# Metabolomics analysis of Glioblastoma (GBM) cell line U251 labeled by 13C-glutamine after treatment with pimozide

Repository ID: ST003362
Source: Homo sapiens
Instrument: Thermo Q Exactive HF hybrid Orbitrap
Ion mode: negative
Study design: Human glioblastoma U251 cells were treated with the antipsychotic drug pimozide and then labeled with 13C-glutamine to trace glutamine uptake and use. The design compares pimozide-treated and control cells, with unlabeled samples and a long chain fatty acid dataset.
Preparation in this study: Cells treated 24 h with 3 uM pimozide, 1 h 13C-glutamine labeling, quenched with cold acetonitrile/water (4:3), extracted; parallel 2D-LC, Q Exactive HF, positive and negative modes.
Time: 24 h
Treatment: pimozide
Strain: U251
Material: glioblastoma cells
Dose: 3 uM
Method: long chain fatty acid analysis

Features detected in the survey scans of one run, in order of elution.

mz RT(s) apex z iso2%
446.969 1170 1.1e5 1 -
393.375 1170 3.5e5 1 -
330.981 1173 9.2e4 - -
692.327 1173 1.9e5 1 9
678.311 1173 1.5e5 1 9
579.512 1174 2.6e5 1 15
716.526 1175 2.9e5 1 13
792.558 1180 3.0e5 1 14
196.026 1183 3.0e5 1 -
682.286 1183 1.4e5 1 10
571.499 1183 2.6e5 1 40
598.516 1183 2.4e5 1 8
774.548 1183 2.2e5 1 -
649.515 1185 1.1e5 1 -
595.543 1185 4.8e5 1 9
578.528 1185 1.6e5 1 8
636.279 1186 2.5e5 1 9
750.548 1186 3.5e5 1 15
790.601 1186 1.4e5 1 -
381.374 1188 1.0e5 1 -
776.564 1194 2.7e5 1 -
678.977 1197 9.2e4 - -
409.406 1197 1.1e5 - -
326.989 1206 9.0e4 - -
455.015 1206 8.2e4 - -
223.001 1206 7.7e4 - -
481.427 1207 8.6e4 - -
264.992 1208 9.3e4 - -
423.008 1209 9.7e4 - -
395.390 1211 3.3e5 1 4
720.358 1211 2.6e5 1 11
706.342 1211 1.7e5 1 11
610.543 1217 8.7e4 1 -
259.119 1221 8.2e4 - -
776.564 1221 7.7e4 1 -
686.273 1221 2.6e5 1 42
474.363 1221 1.7e5 1 -
696.302 1221 1.6e5 1 -
186.114 1221 1.3e5 - -
293.177 1221 9.8e4 1 -
257.104 1221 7.8e4 - -
196.026 1221 3.4e5 1 -
473.283 1221 2.8e5 1 -
713.292 1221 2.7e5 1 9
710.317 1221 2.4e5 1 10
752.564 1221 1.8e5 1 15
255.233 1221 1.8e5 1 -
744.558 1221 1.8e5 1 12
215.093 1221 1.7e5 - -
283.265 1221 1.5e5 1 -
277.181 1221 1.1e5 1 -
245.104 1221 9.4e4 - -
273.135 1221 8.5e4 - -
201.078 1221 8.4e4 - -
325.185 1221 8.3e4 - -
241.011 1222 2.3e5 - -
323.014 1222 1.9e5 - -
337.030 1222 1.1e5 - -
255.027 1222 1.0e5 - -
351.009 1222 9.9e4 - -
301.012 1222 8.5e4 - -
273.017 1222 2.0e5 - -
355.022 1222 1.5e5 1 15
201.958 1222 1.4e5 1 -
405.019 1222 1.2e5 - -
223.020 1222 1.2e5 - -
391.001 1222 1.1e5 - -
333.019 1222 9.2e4 - -
209.005 1222 1.8e5 - -
305.024 1222 1.4e5 - -
194.989 1222 1.1e5 - -
307.002 1222 1.0e5 - -
244.986 1222 9.3e4 - -
437.026 1222 8.5e4 - -
286.996 1222 8.4e4 - -
224.998 1222 8.2e4 - -
291.008 1223 2.6e5 1 15
259.002 1223 2.6e5 - -
226.995 1223 2.1e5 - -
308.999 1223 1.9e5 - -
341.005 1223 1.8e5 - -
276.992 1223 1.6e5 - -
358.995 1223 1.2e5 - -
257.005 1223 9.0e4 - -
269.005 1223 8.4e4 - -
250.995 1223 7.7e4 - -
373.012 1223 1.6e5 - -
218.989 1223 9.7e4 - -
274.996 1223 7.9e4 - -
664.311 1223 2.2e5 1 9
319.003 1223 9.7e4 - -
289.011 1223 9.4e4 - -
320.999 1223 7.9e4 - -
387.030 1223 9.4e4 - -
180.990 1223 8.8e4 - -
247.001 1224 9.7e4 - -
283.002 1224 7.7e4 - -
339.009 1226 9.1e4 - -
649.508 1226 8.5e4 1 -
606.559 1228 4.5e5 1 9
626.549 1228 3.3e5 1 11
677.548 1228 1.9e5 1 10
599.530 1228 1.8e5 1 38
681.488 1228 7.8e4 1 -
723.501 1228 7.8e4 1 -
239.060 1230 2.3e5 - -
585.330 1238 1.2e5 1 25
651.522 1241 1.4e5 1 -
637.507 1241 1.2e5 1 21
793.505 1243 9.1e4 1 -
748.390 1246 9.6e4 1 -
423.421 1253 1.6e5 1 -
769.505 1256 9.7e4 1 -
743.488 1256 1.4e5 1 -
196.026 1256 1.4e5 - -
741.323 1256 2.4e5 1 10
795.521 1256 1.9e5 1 14
714.304 1256 9.6e4 1 42
745.503 1256 1.6e5 1 14
738.348 1256 1.5e5 1 -
692.343 1258 9.4e4 - -
255.233 1305 8.7e4 - -
